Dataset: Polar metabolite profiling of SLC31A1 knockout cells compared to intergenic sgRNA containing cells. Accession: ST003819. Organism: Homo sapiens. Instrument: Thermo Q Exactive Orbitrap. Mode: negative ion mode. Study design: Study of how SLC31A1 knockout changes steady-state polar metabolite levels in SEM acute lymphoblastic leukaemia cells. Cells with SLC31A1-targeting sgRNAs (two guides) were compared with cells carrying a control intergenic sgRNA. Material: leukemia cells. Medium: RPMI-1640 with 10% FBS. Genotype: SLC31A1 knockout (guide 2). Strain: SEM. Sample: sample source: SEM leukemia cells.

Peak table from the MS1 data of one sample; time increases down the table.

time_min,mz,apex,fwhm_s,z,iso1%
16.27,208.935,3.0e5,87,-,-
16.27,411.090,1.7e5,187,-,-
16.29,236.105,1.5e5,274,-,-
16.31,294.179,1.6e5,289,-,-
16.35,214.984,1.7e5,13,-,-
16.48,105.019,4.5e5,22,-,-
16.52,288.909,8.9e4,81,-,-
16.56,170.997,3.7e5,85,-,-
16.60,105.019,4.2e5,6,-,-
16.60,96.977,3.2e5,30,-,-
16.60,204.989,8.8e4,19,-,-
16.62,328.925,4.1e5,170,-,-
16.62,414.845,9.2e4,121,1,21
16.64,233.924,2.8e5,121,-,-
16.64,314.886,2.0e5,123,-,-
16.64,286.912,1.8e5,78,-,-
16.68,392.864,1.3e5,107,-,-
16.70,147.030,2.3e5,87,-,-
16.70,174.962,1.1e5,123,-,-
16.72,94.993,3.3e5,85,-,-
16.74,238.128,9.3e4,270,-,-
16.78,174.955,4.1e5,123,-,-
16.82,155.947,3.1e5,118,-,-
16.82,250.948,2.2e5,160,-,-
16.82,139.007,8.4e4,19,-,-
16.84,105.019,4.5e5,17,-,-
16.88,235.954,8.5e4,110,-,-
16.92,231.974,2.2e5,21,1,8
16.98,96.977,3.0e5,14,-,-
16.98,172.970,1.4e5,140,-,-
17.00,173.958,6.3e5,122,-,-
17.02,268.010,1.0e5,16,1,25
17.04,234.922,1.9e5,121,-,-
17.04,313.931,1.6e5,79,-,-
17.06,105.019,4.3e5,28,-,-
17.06,261.966,1.1e5,13,-,-
17.16,156.944,2.0e5,122,-,-
17.20,94.993,3.7e5,15,-,-
17.28,96.977,3.8e5,11,-,-
17.40,96.977,3.0e5,6,-,-
17.42,95.980,4.8e5,139,-,-
17.54,254.919,1.5e5,81,-,-
17.56,105.019,4.4e5,47,-,-
17.62,96.977,2.6e5,6,-,-
17.62,154.960,1.5e5,126,-,-
17.62,180.958,1.3e5,129,-,-
17.64,354.879,1.0e5,79,-,-
17.68,246.930,1.2e5,62,-,-
17.68,244.906,1.2e5,45,-,-
17.68,529.979,9.5e4,53,-,-
17.70,127.999,1.2e5,74,-,-
17.72,310.878,1.2e5,17,-,-
17.72,376.861,9.9e4,54,1,13
17.78,416.842,9.0e4,10,-,-
17.80,94.993,4.2e5,38,-,-
17.82,384.876,1.0e5,7,-,-
17.82,118.009,9.4e4,109,-,-
17.84,140.978,3.7e5,5,-,-
17.92,825.231,1.1e5,6,-,-
17.96,767.752,9.6e4,8,3,72
18.00,162.952,4.0e5,6,-,-
18.00,134.973,2.4e5,25,-,-
18.00,416.947,2.1e5,33,-,-
18.00,244.906,1.4e5,8,-,-
18.00,754.422,9.6e4,9,3,93
18.00,838.399,9.4e4,7,-,-
18.00,163.994,8.7e4,10,-,-
18.02,362.891,2.4e5,17,-,-
18.02,873.718,1.1e5,7,-,-
18.02,817.401,9.5e4,12,-,-
18.04,144.975,1.2e6,17,-,-
18.04,789.408,3.5e5,28,-,-
18.04,719.266,3.2e5,18,-,-
18.04,696.775,2.8e5,8,-,-
18.04,259.984,1.4e5,29,-,-
18.04,162.947,8.9e4,7,-,-
18.06,163.963,1.1e6,20,-,-
18.06,204.971,9.0e5,21,-,-
18.06,162.953,6.0e5,20,-,-
18.06,613.301,3.3e5,12,-,-
18.06,185.976,2.8e5,20,-,-
18.06,269.958,2.3e5,21,-,-
18.06,162.969,2.1e5,21,-,-
18.06,372.894,1.9e5,24,-,-
18.06,309.951,1.9e5,15,-,-
18.06,188.930,1.9e5,10,-,-
18.06,91.639,1.9e5,10,-,-
18.06,156.955,1.8e5,10,-,-
18.06,228.841,1.8e5,7,-,-
18.06,228.947,1.6e5,7,-,-
18.06,402.884,1.2e5,18,-,-
18.06,314.919,1.1e5,10,-,-
18.06,294.771,9.9e4,17,-,-
18.06,334.735,9.8e4,20,-,-
18.06,141.981,9.5e4,17,-,-
18.06,122.932,9.1e4,23,-,-
18.06,412.886,9.0e4,15,-,-
18.06,417.862,8.5e4,17,-,-
18.08,685.779,1.4e6,18,1,13
18.08,791.744,7.5e5,25,1,20
18.08,507.835,6.0e5,14,-,-
18.08,844.728,5.8e5,22,-,-
18.08,526.828,5.7e5,13,-,-
18.08,246.942,4.4e5,15,-,-
18.08,758.759,4.3e5,14,-,-
18.08,560.317,3.2e5,10,2,53
18.08,124.001,3.0e5,10,-,-
18.08,970.689,2.6e5,13,-,-
18.08,296.919,2.6e5,14,-,-
18.08,164.978,2.2e5,20,-,-
18.08,306.922,2.0e5,24,-,-
18.08,378.886,1.9e5,14,-,-
18.08,188.948,1.6e5,18,-,-
18.08,244.963,1.4e5,20,-,-
18.08,383.889,1.4e5,9,-,-
18.08,489.853,1.4e5,14,-,-
18.08,162.972,1.2e5,14,-,-
18.08,189.008,1.1e5,17,-,-
18.08,83.726,8.7e4,20,-,-
18.08,295.040,8.5e4,18,-,-
18.10,272.921,1.5e6,20,-,-
18.10,632.795,1.4e6,16,1,12
18.10,314.900,1.3e6,15,-,-
18.10,453.850,1.0e6,14,-,-
18.10,401.370,9.2e5,14,-,-
18.10,652.791,9.1e5,16,-,-
18.10,579.811,8.7e5,18,1,17
18.10,82.975,6.7e5,18,-,-
18.10,310.935,6.2e5,20,-,-
18.10,908.711,5.4e5,16,-,-
18.10,877.713,5.3e5,25,-,-
18.10,802.741,5.1e5,21,-,-
18.10,295.405,4.3e5,13,-,-
18.10,237.932,3.5e5,16,-,-
18.10,190.955,3.4e5,17,-,-
18.10,666.282,3.1e5,14,2,62
18.10,400.895,2.9e5,16,-,-
18.10,482.871,2.9e5,14,-,-
18.10,163.016,2.8e5,18,-,-
18.10,895.373,2.5e5,7,-,-
18.10,480.852,2.3e5,14,-,-
18.10,792.246,2.1e5,13,2,73
18.10,162.950,2.1e5,18,-,-
18.10,580.313,1.9e5,15,2,77
18.10,449.861,1.6e5,14,-,-
18.10,478.857,1.5e5,20,-,-
18.10,384.876,1.5e5,14,-,-
18.10,522.863,1.3e5,16,-,-
18.10,683.778,1.2e5,9,-,-
18.10,720.769,1.1e5,9,-,-
18.10,150.962,9.4e4,24,-,-
18.10,401.083,8.9e4,12,-,-
18.12,484.850,6.6e5,16,-,-
18.12,343.897,5.2e5,17,-,-
18.12,838.063,3.2e5,27,-,-
18.12,633.297,3.1e5,16,-,-
18.12,864.723,3.0e5,10,-,-
18.12,654.790,3.0e5,13,-,-
18.12,683.444,2.8e5,17,-,-
18.12,739.262,2.4e5,13,2,59
18.12,454.352,2.2e5,12,-,-
18.12,772.751,2.0e5,13,-,-
18.12,825.231,1.9e5,8,-,-
18.12,91.639,1.9e5,8,-,-
18.12,707.773,1.7e5,12,-,-
18.12,389.877,1.6e5,17,-,-
18.12,315.402,1.5e5,8,-,-
18.12,789.742,1.4e5,22,-,-
18.12,825.064,1.4e5,20,-,-
18.12,760.757,1.4e5,17,-,-
18.12,468.855,1.2e5,12,-,-
18.12,732.429,1.1e5,27,-,-
18.12,246.898,1.1e5,20,-,-
18.12,356.904,9.5e4,22,-,-
18.14,738.760,1.1e6,20,1,13
18.14,368.384,9.6e5,15,2,56
18.14,270.942,7.6e5,15,-,-
18.14,171.960,7.2e5,18,-,-
18.14,376.907,4.9e5,16,-,-
18.14,508.836,3.4e5,15,-,-
18.14,732.095,3.1e5,28,-,-
18.14,983.677,3.0e5,18,-,-
18.14,873.384,2.0e5,29,-,-
18.14,878.215,2.0e5,8,-,-
18.14,225.969,1.8e5,16,-,-
18.14,203.987,1.7e5,17,-,-
18.14,601.804,1.5e5,8,-,-
18.14,227.966,1.3e5,16,-,-
18.14,898.210,1.3e5,14,-,-
18.14,280.948,1.1e5,18,-,-
18.14,82.973,1.1e5,20,-,-
18.14,286.890,1.1e5,20,-,-
18.14,588.836,1.0e5,14,-,-
18.14,185.972,9.3e4,21,-,-
18.14,100.219,9.1e4,17,-,-
18.15,348.388,1.0e6,15,2,55
18.15,164.964,9.4e5,21,-,-
18.15,277.925,9.1e5,17,-,-
18.15,270.928,4.4e5,18,-,-
18.15,416.899,3.7e5,17,-,-
18.15,754.087,3.6e5,25,-,-
18.15,256.927,3.4e5,18,-,-
18.15,686.280,2.8e5,8,-,-
18.15,950.693,2.8e5,22,-,-
18.15,420.864,2.1e5,13,-,-
18.15,944.027,1.6e5,21,-,-
18.15,838.397,1.6e5,8,-,-
18.15,79.865,1.4e5,15,-,-
18.15,333.899,1.2e5,14,-,-
18.15,303.909,9.5e4,16,-,-
18.15,803.073,9.3e4,21,-,-
18.15,79.864,9.2e4,16,-,-
18.15,188.956,9.1e4,10,-,-
18.15,103.413,8.8e4,9,-,-
18.15,140.966,8.6e4,15,-,-
18.15,138.999,8.5e4,8,-,-
18.17,771.748,1.0e6,23,-,-
18.17,897.709,3.9e5,25,-,-
18.17,719.767,3.2e5,16,-,-
18.17,548.828,1.9e5,15,-,-
18.17,767.752,1.6e5,10,-,-
18.17,438.865,1.5e5,21,-,-
18.17,211.953,1.5e5,16,-,-
18.17,754.756,1.4e5,9,-,-
18.17,240.950,1.2e5,25,-,-
18.17,182.989,1.2e5,16,-,-
18.17,909.716,1.1e5,12,-,-
18.17,180.926,8.7e4,22,-,-
18.19,860.053,3.0e5,17,-,-
18.19,772.250,2.5e5,18,-,-
18.19,260.952,1.5e5,15,-,-
18.19,123.004,1.1e5,17,-,-
18.19,102.990,9.5e4,13,-,-
18.19,845.230,9.2e4,28,-,-
18.21,767.419,2.8e5,25,-,-
18.21,124.972,2.6e5,18,-,-
18.23,144.975,1.0e6,15,-,-
18.23,438.929,2.6e5,23,-,-
18.23,266.929,2.2e5,31,-,-
18.23,207.953,9.8e4,18,-,-
18.27,372.957,1.3e5,30,-,-
18.27,966.017,8.7e4,14,-,-
18.33,200.957,1.7e5,35,-,-
18.33,878.713,1.1e5,9,-,-
18.33,759.412,9.6e4,8,-,-
18.35,693.766,2.1e5,8,-,-
18.35,640.782,2.0e5,7,-,-
18.35,779.735,1.7e5,8,-,-
18.35,567.802,1.4e5,7,-,-
18.35,832.715,1.2e5,9,-,-
18.35,794.733,1.0e5,8,-,-
18.37,375.869,2.7e5,9,-,-
18.37,673.770,2.3e5,7,1,20
18.37,726.751,1.9e5,9,-,-
18.37,746.747,1.9e5,7,-,-
18.37,620.786,1.7e5,8,-,-
18.37,946.671,1.3e5,9,-,-
18.37,799.730,1.1e5,7,1,46
18.37,852.716,1.0e5,8,-,-
18.39,350.870,1.1e6,12,-,-
18.39,628.773,3.1e5,8,1,11
18.39,840.706,3.0e5,7,-,-
18.39,734.738,2.6e5,7,-,-
18.39,355.873,2.6e5,12,-,-
18.39,562.800,1.9e5,11,-,-
18.39,681.756,1.7e5,6,-,-
18.39,787.722,1.4e5,5,-,-
18.39,754.736,1.3e5,6,-,-
18.39,587.798,1.3e5,8,-,-
18.39,648.769,1.2e5,6,-,-
18.39,701.753,1.2e5,6,-,-
18.39,116.928,1.0e5,14,-,-
18.39,807.718,1.0e5,7,1,46
18.39,461.837,9.7e4,6,-,-
18.41,416.842,1.1e6,11,1,7
18.41,95.986,6.1e5,5,-,-
18.41,456.834,5.0e5,12,-,-
18.41,128.035,4.0e5,60,-,-
18.41,408.855,3.6e5,11,1,14
18.41,522.806,3.3e5,11,-,-
18.41,689.743,1.2e5,6,-,-
18.41,742.723,1.1e5,5,-,-
18.41,595.785,1.1e5,5,-,-
18.41,795.709,9.3e4,5,-,-
18.41,709.739,9.3e4,5,-,-
18.43,750.714,1.7e5,5,-,-
18.43,284.898,1.5e5,12,-,-
18.43,856.680,1.4e5,6,-,-
18.43,180.932,1.3e5,16,-,-
18.43,383.856,1.1e5,7,-,-
18.43,636.760,1.1e5,6,-,-
18.43,664.742,1.1e5,6,-,-
18.43,469.824,9.3e4,6,-,-
18.43,656.755,8.9e4,6,-,-
18.43,288.896,8.6e4,11,-,-
18.45,472.808,2.8e5,8,-,-
18.45,538.779,2.1e5,7,-,-
18.45,644.747,2.0e5,6,-,-
18.45,424.829,1.7e5,8,1,34
18.45,363.860,1.2e5,8,-,-
18.45,872.653,1.1e5,5,-,-
18.45,578.774,9.9e4,8,-,-
18.45,766.688,9.8e4,6,-,-
18.47,432.816,5.9e5,8,1,10
18.47,660.720,1.4e5,7,-,-
18.49,326.852,8.8e5,12,1,4
18.49,366.844,5.4e5,10,1,4
18.49,200.942,2.6e5,19,-,-
18.49,554.755,1.5e5,8,-,-
18.49,594.747,9.4e4,7,-,-
18.49,782.662,9.2e4,7,-,-
18.51,260.880,1.4e6,14,1,3
18.51,182.931,9.6e5,19,-,-
18.51,448.790,4.4e5,10,-,-
18.51,488.782,2.4e5,8,-,-
18.51,676.697,1.1e5,7,-,-
18.51,450.788,8.8e4,11,-,-
18.51,304.870,8.7e4,17,-,-
18.53,382.818,4.5e5,29,-,-
18.53,504.756,1.7e5,27,-,-
18.53,570.729,1.5e5,10,-,-
18.53,161.958,1.2e5,19,-,-
18.53,692.670,1.0e5,7,-,-
18.53,384.816,9.1e4,28,-,-
18.53,708.644,8.5e4,21,-,-
18.55,194.908,3.3e5,16,-,-
18.55,156.952,2.7e5,19,-,-
18.55,586.703,1.5e5,22,-,-
18.59,342.826,7.5e5,22,1,4
18.59,464.764,3.5e5,24,1,7
18.59,520.730,1.3e5,21,-,-
18.61,72.970,1.3e6,19,-,-
18.61,276.854,9.7e5,17,1,2
18.61,198.905,7.4e5,15,-,-
18.61,154.916,5.8e5,16,-,-
18.61,358.800,5.0e5,18,1,5
18.61,398.792,3.7e5,22,1,6
18.61,480.738,3.0e5,18,1,6
18.61,119.002,1.4e5,19,-,-
18.61,141.974,1.1e5,19,-,-
18.61,216.916,9.4e4,16,-,-
18.63,292.828,3.3e5,15,-,-
18.63,320.844,1.3e5,18,-,-
18.63,602.676,1.1e5,17,-,-
18.63,200.903,1.1e5,15,-,-
18.63,336.818,1.1e5,15,-,-
18.63,74.968,1.0e5,21,-,-
18.63,294.826,9.2e4,15,-,-
18.63,156.913,8.9e4,17,-,-
18.65,374.774,1.6e5,15,-,-
18.67,496.711,1.6e5,15,-,-
18.69,414.766,2.4e5,16,-,-
18.69,97.984,1.4e5,22,-,-
18.69,416.764,8.8e4,16,-,-
18.71,80.965,2.4e5,10,-,-
18.71,156.908,2.3e5,34,-,-
18.75,160.910,8.3e4,30,-,-
18.85,80.965,2.6e5,23,-,-
18.97,432.816,1.8e5,22,-,-
19.01,105.019,4.0e5,37,-,-
19.01,310.878,3.1e5,32,-,-
19.01,350.871,2.0e5,28,-,-
19.03,416.842,1.3e5,26,-,-
19.08,94.993,5.0e5,53,-,-
19.44,128.035,3.6e5,7,-,-
19.46,96.977,2.0e5,31,-,-
19.59,94.993,5.5e5,6,-,-
19.83,128.035,3.6e5,29,-,-
